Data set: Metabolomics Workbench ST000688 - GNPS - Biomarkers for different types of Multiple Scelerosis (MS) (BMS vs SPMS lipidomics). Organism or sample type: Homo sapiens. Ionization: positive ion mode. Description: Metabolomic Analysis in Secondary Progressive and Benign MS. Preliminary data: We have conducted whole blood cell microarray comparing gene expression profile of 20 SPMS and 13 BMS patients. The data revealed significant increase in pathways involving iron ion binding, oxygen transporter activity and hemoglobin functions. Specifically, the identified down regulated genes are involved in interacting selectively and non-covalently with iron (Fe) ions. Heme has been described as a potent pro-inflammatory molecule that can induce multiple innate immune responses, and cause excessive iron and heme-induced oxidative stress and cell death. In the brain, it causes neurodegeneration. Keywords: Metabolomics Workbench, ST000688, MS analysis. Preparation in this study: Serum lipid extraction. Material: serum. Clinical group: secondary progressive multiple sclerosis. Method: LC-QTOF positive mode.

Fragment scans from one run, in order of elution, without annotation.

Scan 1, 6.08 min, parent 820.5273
162.9554 = 2
184.0726 = 5
185.0759 = 1
198.0877 = 1
599.4963 = 1
621.4809 = 2
637.4538 = 2
735.5961 = 1
745.4726 = 1
761.4485 = 21
762.5516 = 1
804.5458 = 1
820.5225 = 100

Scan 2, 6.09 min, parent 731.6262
124.9999 = 2
184.0739 = 100
185.0766 = 32
186.0780 = 14
713.5835 = 4
729.2383 = 2

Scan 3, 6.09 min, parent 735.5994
124.9993 = 1
184.0735 = 11
185.0764 = 4
186.0801 = 2
187.0812 = 1
308.2953 = 1
502.5029 = 1
520.5110 = 1
522.5201 = 2
528.5129 = 2
546.5194 = 2
552.5313 = 15
594.5124 = 1
640.3116 = 1
676.5258 = 24
682.4490 = 1
706.0175 = 2
706.5167 = 2
733.1933 = 1
735.5964 = 100

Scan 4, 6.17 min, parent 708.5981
125.0003 = 1
184.0728 = 39
185.0759 = 15
186.0770 = 12
187.0797 = 2
706.3261 = 1
708.5978 = 100

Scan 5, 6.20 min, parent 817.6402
86.0975 = 6
125.0001 = 2
184.0725 = 32
185.0768 = 2
198.0881 = 3
478.3318 = 2
550.3288 = 5
551.3303 = 1
623.4996 = 2
630.5621 = 1
632.5593 = 1
634.4896 = 2
645.4813 = 7
646.4858 = 2
746.5683 = 9
758.4830 = 2
759.5749 = 1
769.4750 = 7
770.4741 = 2
806.5687 = 39
807.5718 = 8
814.9189 = 1
817.6414 = 100

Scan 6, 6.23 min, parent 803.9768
146.9825 = 5
184.0734 = 28
185.0779 = 4
313.2732 = 2
489.2354 = 2
599.5017 = 7
621.4830 = 100
745.4754 = 99
782.5662 = 4
783.5676 = 5
784.5790 = 4

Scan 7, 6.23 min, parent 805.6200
184.0736 = 100
600.5034 = 3
621.4835 = 5
622.4863 = 30
745.4746 = 3
746.4783 = 27
782.5665 = 2
803.9680 = 4
805.6118 = 78

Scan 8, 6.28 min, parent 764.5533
184.0728 = 7
579.5334 = 15
623.5021 = 100

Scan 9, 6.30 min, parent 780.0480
146.9804 = 12
184.0721 = 46
465.2332 = 2
575.5008 = 20
597.4827 = 76
721.4754 = 100
758.5671 = 3
759.5682 = 5
760.5720 = 2
778.0333 = 5

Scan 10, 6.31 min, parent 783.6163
86.0972 = 3
124.9994 = 7
184.0720 = 100
185.0743 = 39
497.3417 = 3
781.0486 = 12

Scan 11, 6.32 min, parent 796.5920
124.9989 = 1
162.9556 = 1
184.0720 = 18
185.0739 = 1
186.0771 = 1
198.0869 = 7
502.3298 = 1
526.3257 = 1
579.5287 = 1
613.4581 = 1
737.4484 = 9
796.5801 = 100

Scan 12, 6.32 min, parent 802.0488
184.0721 = 42
185.0756 = 3
478.3269 = 16
479.3225 = 3
479.3457 = 2
502.3303 = 5
503.3303 = 1
521.3046 = 2
526.3153 = 6
526.3304 = 3
527.3298 = 2
533.3066 = 2
552.3459 = 2
617.5461 = 2
649.9167 = 6
673.9215 = 3
674.4295 = 3
802.0400 = 100

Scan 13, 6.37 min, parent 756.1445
184.0724 = 100
185.0755 = 5

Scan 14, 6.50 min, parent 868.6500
86.0985 = 2
184.0738 = 19
185.0785 = 2
198.0873 = 1
602.5221 = 2
624.5030 = 3
626.5144 = 1
647.4947 = 1
683.5810 = 1
748.5046 = 1
784.5790 = 4
785.5883 = 16
797.5798 = 4
807.5891 = 1
808.5657 = 2
809.5917 = 1
810.5840 = 9
868.6459 = 100

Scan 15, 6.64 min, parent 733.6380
124.9999 = 3
184.0733 = 100
185.0762 = 33
186.0776 = 14
715.6013 = 4
731.2498 = 2

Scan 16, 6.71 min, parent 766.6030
124.9993 = 3
184.0728 = 100
480.3439 = 2
526.3278 = 6
625.5172 = 29
764.1013 = 4

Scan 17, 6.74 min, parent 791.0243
86.0962 = 2
146.9818 = 7
184.0730 = 43
185.0729 = 7
265.2463 = 2
385.2945 = 3
478.3238 = 7
479.3331 = 4
528.3332 = 3
586.5291 = 12
605.5467 = 18
606.5521 = 90
607.5075 = 10
608.5063 = 19
650.5247 = 8
731.4970 = 34
732.4999 = 100
732.5428 = 4
774.5680 = 5

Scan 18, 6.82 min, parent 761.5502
86.0975 = 4
124.9995 = 8
184.0721 = 100
184.9572 = 5
185.0743 = 36
497.3415 = 3
759.1361 = 12

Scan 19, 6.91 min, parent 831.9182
146.9812 = 5
184.0733 = 11
627.5334 = 8
648.5698 = 7
649.5156 = 97
772.5569 = 8
773.5073 = 100
829.8901 = 4

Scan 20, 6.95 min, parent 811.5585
86.0981 = 3
125.0001 = 7
184.0727 = 100
184.9574 = 3
185.0750 = 38
524.3691 = 2
525.3738 = 3
808.9893 = 12

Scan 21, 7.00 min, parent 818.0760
184.0722 = 60
185.0751 = 2
343.1961 = 1
502.3279 = 6
503.3267 = 4
506.3600 = 8
507.3606 = 3
526.3267 = 5
527.3323 = 3
604.5327 = 2
627.5313 = 3
628.5305 = 2
633.5778 = 47
634.5204 = 1
668.2917 = 1
675.4409 = 2
675.9377 = 3
676.4354 = 1
677.5456 = 14
759.5216 = 4
760.5767 = 2
815.9317 = 3
815.9740 = 3
818.0721 = 100

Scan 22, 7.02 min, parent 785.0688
184.0729 = 100
185.0760 = 9
782.5660 = 2
785.0610 = 4

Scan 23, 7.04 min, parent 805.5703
184.0731 = 5
185.0764 = 1
362.1711 = 1
502.2614 = 1
502.3279 = 10
503.3323 = 2
504.3103 = 1
504.3391 = 1
506.3589 = 7
507.3625 = 1
603.5315 = 4
604.5383 = 1
622.4908 = 1
622.5495 = 1
663.4367 = 4
663.9332 = 1
664.2643 = 1
664.5671 = 1
665.4528 = 1
665.9608 = 1
718.5702 = 1
746.4823 = 1
746.5322 = 3
765.4730 = 1
802.9559 = 1
803.0621 = 1
805.5725 = 100

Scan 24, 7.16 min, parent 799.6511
184.0726 = 26
185.0758 = 7
186.0769 = 3
658.5291 = 1
740.5171 = 1
756.5008 = 4
781.6439 = 1
799.6484 = 100

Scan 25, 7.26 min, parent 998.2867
221.0840 = 3
223.0673 = 2
281.0517 = 6
299.0557 = 2
341.0201 = 4
355.0692 = 15
359.0293 = 1
371.1016 = 25
415.0341 = 2
415.0552 = 1
429.0856 = 17
445.1187 = 16
503.1091 = 8
519.1251 = 1
519.1390 = 1
651.1503 = 2
675.5228 = 2
675.5439 = 2
796.9636 = 1
799.4976 = 2
799.5335 = 2
834.5920 = 5
858.5991 = 5
947.2192 = 2
963.2505 = 18
981.5700 = 1
998.2848 = 100

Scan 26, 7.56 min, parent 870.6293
86.0970 = 1
184.0729 = 1
665.5851 = 1
687.5681 = 5
810.5919 = 1
811.5603 = 20
812.6104 = 1
812.6735 = 1
870.6339 = 100

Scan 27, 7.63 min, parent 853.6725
184.0736 = 7
670.6072 = 9
736.5511 = 1
794.5124 = 2
794.6005 = 16
795.6036 = 1
795.6371 = 2
810.6012 = 1
814.6373 = 3
824.1345 = 1
850.8651 = 1
850.9247 = 1
853.6732 = 100

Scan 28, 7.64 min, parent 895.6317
86.0966 = 4
146.9794 = 3
670.6100 = 3
712.5617 = 5
712.5952 = 1
776.5417 = 1
778.5439 = 2
794.6064 = 7
810.5313 = 2
810.5976 = 13
810.6257 = 1
824.5939 = 6
824.6195 = 1
835.6594 = 1
836.5538 = 9
836.5907 = 6
837.6116 = 7
837.6309 = 1
895.6371 = 100

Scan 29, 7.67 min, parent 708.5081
383.1373 = 2
439.2041 = 3
495.2635 = 29
551.3272 = 27
607.3912 = 39
663.4505 = 66
685.4316 = 11
708.5075 = 100

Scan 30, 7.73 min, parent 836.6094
184.0726 = 9
652.6003 = 7
653.5444 = 4
653.6019 = 48
776.5914 = 8
777.5942 = 100

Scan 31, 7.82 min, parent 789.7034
124.9997 = 2
184.0735 = 100
185.0764 = 31
186.0775 = 12
771.6653 = 5

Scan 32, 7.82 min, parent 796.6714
184.0725 = 87
185.0764 = 3
262.2548 = 2
591.5545 = 2
591.5732 = 4
598.5975 = 2
613.5541 = 6
613.6107 = 2
616.6062 = 6
655.5709 = 8
736.5562 = 2
737.5524 = 26
778.6496 = 9
794.0449 = 2
794.1070 = 3
796.6738 = 100

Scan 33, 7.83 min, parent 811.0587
184.0728 = 100
185.0750 = 3
626.5809 = 6
627.5867 = 29
628.5891 = 19
631.6203 = 3
750.5776 = 4
751.5779 = 40
752.5815 = 40
787.6664 = 3
792.6683 = 3
793.6699 = 8
808.0465 = 2
809.0334 = 3

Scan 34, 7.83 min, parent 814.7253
86.0975 = 2
124.9998 = 6
184.0728 = 100
185.0752 = 38
796.6767 = 13
812.0607 = 7

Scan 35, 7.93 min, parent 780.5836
146.9810 = 1
184.0728 = 5
203.1786 = 1
269.2263 = 1
322.3465 = 1
335.3332 = 1
361.2732 = 20
389.3056 = 2
420.3227 = 14
484.2830 = 1
575.5037 = 1
597.4836 = 4
639.5688 = 5
721.4727 = 4
762.5723 = 1
778.0666 = 1
780.5768 = 100

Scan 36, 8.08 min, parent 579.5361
57.0718 = 1
83.0858 = 1
253.2531 = 2
266.2835 = 6
267.2876 = 6
284.2905 = 2
301.1407 = 13
302.1439 = 1
313.3304 = 3
561.5776 = 6
579.5309 = 100

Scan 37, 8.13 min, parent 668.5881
264.2689 = 2
265.2519 = 1
282.2780 = 3
283.2620 = 1
300.2894 = 3
311.2941 = 1
318.2996 = 2
368.3921 = 1
550.6285 = 2
632.6331 = 3
650.6001 = 1
650.6441 = 26
668.5950 = 100

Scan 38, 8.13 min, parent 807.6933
184.0730 = 4
264.2682 = 1
594.6109 = 1
600.6082 = 1
618.6185 = 1
624.5049 = 1
624.5677 = 2
624.6245 = 8
627.6290 = 1
666.5973 = 1
748.4945 = 2
748.5660 = 5
748.6181 = 21
807.6906 = 100

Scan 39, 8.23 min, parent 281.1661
121.0285 = 5
122.0315 = 4
123.0324 = 3
149.0232 = 62
150.0263 = 82
151.0283 = 100
205.0859 = 3
206.0889 = 4
207.0911 = 14
281.1652 = 10

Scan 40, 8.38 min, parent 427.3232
57.0744 = 1
67.0549 = 1
69.0725 = 1
71.0874 = 1
86.0971 = 2
104.1083 = 1
118.9210 = 2
121.1044 = 1
136.9313 = 3
139.1118 = 1
162.9461 = 15
166.0621 = 1
180.9564 = 3
184.0739 = 4
185.0741 = 1
185.1172 = 7
203.1230 = 1
222.0197 = 3
240.0280 = 3
262.9789 = 1
264.2676 = 12
265.2668 = 1
295.2058 = 2
308.2115 = 1
344.9947 = 1
376.3959 = 2
406.3299 = 2
412.3304 = 1
418.3216 = 26
418.8235 = 9
424.3528 = 2
427.3265 = 100
